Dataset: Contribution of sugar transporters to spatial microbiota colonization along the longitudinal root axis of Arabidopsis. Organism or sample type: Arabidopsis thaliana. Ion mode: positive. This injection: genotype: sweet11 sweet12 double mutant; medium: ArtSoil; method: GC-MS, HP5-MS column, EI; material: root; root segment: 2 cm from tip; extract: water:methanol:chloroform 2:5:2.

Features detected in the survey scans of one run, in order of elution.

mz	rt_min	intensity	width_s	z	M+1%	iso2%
245.1	17.10	4.3e3	3	-	-	-
432.2	17.10	4.0e3	2	-	-	-
383.1	17.10	3.9e3	2	1	27	25
308.0	17.10	3.6e3	2	1	29	17
589.2	17.10	3.2e3	2	1	34	-
306.1	17.10	3.0e3	2	-	-	-
240.0	17.10	2.5e3	3	-	-	-
332.1	17.10	2.3e3	4	-	-	-
381.1	17.10	2.2e3	2	1	36	-
587.3	17.10	9.8e3	2	1	48	-
370.1	17.10	5.6e3	2	-	-	-
373.1	17.10	5.6e3	2	1	32	24
371.1	17.10	2.6e3	2	-	-	-
254.0	17.10	2.1e3	4	-	-	-
102.0	17.12	3.4e3	2	-	-	-
253.0	17.12	3.2e3	3	-	-	-
140.0	17.12	2.7e3	2	-	-	-
252.1	17.12	2.0e3	2	-	-	-
100.0	17.12	1.3e4	2	-	-	-
115.1	17.12	1.0e4	2	-	-	-
244.1	17.12	9.0e3	3	-	-	-
157.1	17.12	7.6e3	2	-	-	-
210.1	17.12	7.2e3	2	-	-	-
154.0	17.12	6.7e3	2	-	-	-
346.2	17.12	4.7e3	2	-	-	-
139.0	17.12	4.3e3	2	-	-	-
258.1	17.12	4.1e3	2	-	-	-
114.0	17.12	4.1e3	2	-	-	-
158.0	17.12	3.5e3	2	-	-	-
172.0	17.12	3.4e3	1	-	-	-
232.1	17.12	3.3e3	2	-	-	-
182.0	17.12	3.2e3	2	-	-	-
197.0	17.12	2.9e3	3	-	-	-
170.0	17.12	2.7e3	3	-	-	-
260.0	17.12	2.4e3	2	-	-	-
218.1	17.12	1.0e4	2	-	-	-
155.1	17.12	8.5e3	2	-	-	-
259.1	17.12	7.7e3	1	-	-	-
516.3	17.12	7.6e3	2	1	46	23
297.1	17.12	7.3e3	2	1	32	-
274.1	17.12	6.7e3	2	-	-	-
216.0	17.12	6.2e3	2	-	-	-
426.2	17.12	5.8e3	2	1	40	20
488.2	17.12	5.5e3	2	1	51	26
188.1	17.12	4.2e3	2	-	-	-
531.3	17.12	3.9e3	1	1	38	26
141.0	17.12	3.5e3	3	-	-	-
195.0	17.12	3.3e3	3	-	-	-
219.1	17.12	3.0e3	6	-	-	-
179.0	17.12	2.4e3	2	-	-	-
275.1	17.12	2.1e3	2	-	-	-
324.1	17.13	7.3e3	2	-	-	-
331.1	17.13	3.8e3	4	-	-	-
347.1	17.13	2.8e3	2	-	-	-
172.1	17.19	6.2e3	2	-	-	-
335.1	17.19	5.9e3	2	1	34	-
189.0	17.19	3.9e3	2	-	-	-
364.2	17.19	3.0e3	2	-	-	-
103.0	17.20	1.6e4	2	1	13	-
334.1	17.20	1.2e4	2	-	-	-
394.2	17.20	4.6e3	2	-	-	-
235.1	17.20	2.8e3	2	1	26	-
395.2	17.20	2.4e3	2	1	42	-
365.1	17.20	2.4e3	2	-	-	-
277.1	17.20	2.1e3	2	-	-	-
305.1	17.20	3.8e3	2	-	-	-
173.0	17.20	3.4e3	2	-	-	-
393.2	17.20	3.3e3	2	-	-	-
331.1	17.22	2.5e3	2	-	-	-
253.0	17.26	4.5e3	3	1	28	-
577.2	17.29	3.4e3	2	1	52	-
563.1	17.29	2.0e3	2	1	58	-
503.1	17.29	1.6e4	2	-	-	-
325.0	17.29	1.5e4	2	1	34	-
369.1	17.29	1.4e4	2	1	39	26
265.0	17.29	1.1e4	2	-	-	-
205.0	17.29	1.0e4	2	-	-	-
133.0	17.29	9.4e3	2	-	-	-
191.0	17.29	9.0e3	2	-	-	-
339.0	17.29	8.3e3	2	1	36	-
461.0	17.29	8.2e3	2	1	37	30
279.1	17.29	7.9e3	2	-	-	-
459.0	17.29	6.8e3	2	1	32	-
505.2	17.29	5.8e3	2	1	44	16
413.1	17.29	4.7e3	2	-	-	-
249.0	17.29	3.9e3	2	-	-	-
384.9	17.29	3.9e3	2	1	41	-
266.0	17.29	3.8e3	2	-	-	-
87.0	17.29	3.4e3	2	-	-	-
280.1	17.29	3.1e3	2	-	-	-
206.0	17.29	3.0e3	2	-	-	-
477.0	17.29	2.6e3	2	1	38	17
518.9	17.29	2.6e3	1	1	49	-
192.0	17.29	2.5e3	2	-	-	-
189.0	17.29	1.9e3	2	-	-	-
327.0	17.29	1.6e4	2	1	32	24
504.1	17.29	9.1e3	2	-	-	-
399.0	17.29	8.6e3	2	1	39	-
489.1	17.29	8.2e3	2	-	-	-
475.0	17.29	7.4e3	2	1	46	-
535.0	17.29	6.2e3	2	1	53	-
145.1	17.29	5.9e3	2	-	-	-
193.0	17.29	4.5e3	2	-	-	-
490.1	17.29	4.3e3	2	-	-	-
250.9	17.29	3.5e3	2	-	-	-
491.0	17.29	3.1e3	2	1	29	16
473.0	17.29	3.0e3	2	1	41	-
537.0	17.29	2.8e3	2	1	34	19
323.0	17.29	2.7e3	2	-	-	-
533.0	17.29	2.2e3	2	1	42	-
414.0	17.29	2.2e3	2	-	-	-
219.1	17.29	2.1e3	2	-	-	-
353.1	17.30	2.5e3	2	-	-	-
116.0	17.31	2.7e3	2	-	-	-
144.1	17.31	3.8e3	2	-	-	-
174.1	17.31	2.8e3	2	-	-	-
123.0	17.33	2.0e3	2	-	-	-
284.1	17.33	7.3e3	2	-	-	-
70.0	17.33	3.4e3	2	-	-	-
152.1	17.33	2.7e3	2	-	-	-
361.1	17.37	4.7e3	2	1	34	20
331.1	17.38	6.5e3	2	-	-	-
205.0	17.38	1.9e3	3	-	-	-
332.1	17.38	2.5e3	2	-	-	-
368.1	17.38	3.2e3	2	-	-	-
396.1	17.39	2.1e3	1	-	-	-
117.0	17.39	9.9e3	2	1	15	-
116.0	17.39	4.4e3	2	-	-	-
101.0	17.39	2.3e3	3	-	-	-
161.0	17.39	2.5e3	2	-	-	-
232.0	17.41	1.9e3	2	-	-	-
393.1	17.55	2.5e3	2	1	34	-
203.0	17.56	2.4e3	2	-	-	-
98.0	17.58	5.9e3	2	-	-	-
67.0	17.58	2.1e3	6	-	-	-
194.1	17.58	2.0e3	2	-	-	-
319.1	17.61	4.1e3	3	1	34	17
205.0	17.61	3.6e3	3	-	-	-
156.0	17.61	2.8e3	3	-	-	-
342.2	17.61	4.5e3	2	1	38	16
128.0	17.62	2.1e3	3	-	-	-
85.0	17.62	3.9e3	3	-	-	-
253.0	17.62	3.7e3	2	-	-	-
290.1	17.63	9.5e3	3	1	27	13
221.1	17.69	6.1e3	2	-	-	-
295.1	17.69	3.1e3	2	-	-	-
369.1	17.69	2.1e3	2	-	-	-
245.0	17.72	2.2e3	2	-	-	-
114.0	17.76	2.2e3	2	-	-	-
203.1	17.77	3.0e3	2	-	-	-
355.2	17.79	2.9e3	2	1	35	-
204.1	17.80	6.9e3	3	-	-	-
315.1	17.83	1.7e4	2	1	29	16
217.1	17.83	1.3e4	3	-	-	-
459.1	17.83	1.9e3	2	1	41	-
299.1	17.83	1.5e4	3	1	29	17
129.0	17.83	5.3e3	3	-	-	-
357.1	17.83	4.5e3	2	1	36	25
219.0	17.83	2.0e3	4	-	-	-
247.1	17.84	5.1e3	2	1	23	-
218.1	17.84	4.0e3	3	-	-	-
160.0	17.84	2.9e3	2	-	-	-
203.0	17.84	2.8e3	4	-	-	-
157.0	17.84	2.6e3	3	-	-	-
331.0	17.84	2.0e3	2	-	-	-
314.1	17.84	1.9e3	3	-	-	-
387.1	17.84	1.0e4	2	1	43	24
217.1	17.91	1.5e4	2	-	-	-
315.1	17.91	1.2e4	2	1	28	17
357.1	17.91	1.0e4	2	1	36	20
133.0	17.91	8.6e3	3	-	-	-
157.0	17.91	5.7e3	2	-	-	-
331.1	17.91	4.6e3	2	-	-	-
218.1	17.91	4.5e3	3	-	-	-
116.0	17.91	3.5e3	2	-	-	-
189.0	17.91	2.8e3	2	-	-	-
211.0	17.91	2.7e3	2	-	-	-
283.0	17.91	2.4e3	3	-	-	-
231.1	17.91	2.3e3	2	-	-	-
407.2	17.91	2.0e3	2	1	41	22
332.1	17.91	1.9e3	2	-	-	-
247.1	17.92	1.6e4	2	1	24	11
129.1	17.92	1.1e4	2	-	-	-
160.0	17.92	1.0e4	2	-	-	-
161.1	17.92	5.6e3	2	-	-	-
204.0	17.92	5.5e3	3	-	-	-
314.1	17.92	5.5e3	2	-	-	-
101.0	17.92	4.4e3	2	-	-	-
203.1	17.92	3.3e3	2	-	-	-
186.0	17.92	3.0e3	2	-	-	-
205.0	17.92	2.9e3	3	-	-	-
89.0	17.92	2.6e3	3	-	-	-
230.0	17.92	2.6e3	2	-	-	-
225.0	17.92	1.9e3	2	-	-	-
191.1	17.92	6.6e3	2	1	21	-
471.1	17.92	4.3e3	2	1	37	29
130.0	17.92	3.6e3	3	-	-	-
219.0	17.92	2.2e3	3	-	-	-
470.1	17.99	2.4e3	2	-	-	-
71.0	18.01	1.9e3	2	-	-	-
